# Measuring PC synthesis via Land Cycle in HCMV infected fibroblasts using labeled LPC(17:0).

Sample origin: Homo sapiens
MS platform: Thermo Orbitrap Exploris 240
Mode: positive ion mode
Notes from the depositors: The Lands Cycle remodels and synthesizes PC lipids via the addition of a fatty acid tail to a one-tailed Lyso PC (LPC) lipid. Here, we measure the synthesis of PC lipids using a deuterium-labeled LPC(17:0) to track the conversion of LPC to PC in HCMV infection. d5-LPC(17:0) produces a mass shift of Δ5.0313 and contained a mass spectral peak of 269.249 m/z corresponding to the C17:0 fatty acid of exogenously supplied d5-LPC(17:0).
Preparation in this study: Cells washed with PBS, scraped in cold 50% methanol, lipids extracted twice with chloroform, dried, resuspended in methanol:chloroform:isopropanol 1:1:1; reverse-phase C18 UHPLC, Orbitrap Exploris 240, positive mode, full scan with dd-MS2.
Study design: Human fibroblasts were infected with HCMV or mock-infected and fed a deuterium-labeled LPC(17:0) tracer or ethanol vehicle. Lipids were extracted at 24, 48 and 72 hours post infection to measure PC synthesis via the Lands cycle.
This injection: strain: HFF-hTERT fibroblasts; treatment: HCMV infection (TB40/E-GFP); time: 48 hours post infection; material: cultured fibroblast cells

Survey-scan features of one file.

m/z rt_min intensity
762.5287 8.11 2.2e5
339.2894 8.11 2.0e5
843.5950 8.11 1.5e5
268.2998 8.12 2.6e5
504.3096 8.12 1.8e5
526.3164 8.12 1.5e5
550.3528 8.12 1.2e5
704.5581 8.13 5.1e5
816.5739 8.13 1.7e5
792.5931 8.13 1.4e5
480.3085 8.13 1.4e5
849.6190 8.13 1.3e5
490.2274 8.13 9.7e4
822.6344 8.14 6.9e5
1202.7922 8.14 3.4e5
960.7341 8.14 2.6e5
982.7157 8.14 2.3e5
726.5404 8.14 1.9e5
600.5712 8.14 1.4e5
618.5820 8.14 1.3e5
339.3452 8.14 1.3e5
646.6130 8.14 1.2e5
1183.7865 8.14 1.2e5
763.5316 8.14 1.2e5
1238.9255 8.14 1.1e5
975.7527 8.14 1.1e5
610.4096 8.14 1.0e5
1153.8289 8.15 4.4e5
706.5733 8.15 1.7e5
572.4886 8.15 1.4e5
1220.7559 8.15 1.3e5
1174.7593 8.15 1.3e5
805.5937 8.15 1.2e5
674.5044 8.15 1.0e5
341.2687 8.15 9.8e4
1119.7967 8.16 1.3e5
1226.7715 8.17 1.7e5
1184.7955 8.19 6.8e5
837.6846 8.19 5.9e5
865.6516 8.19 5.5e5
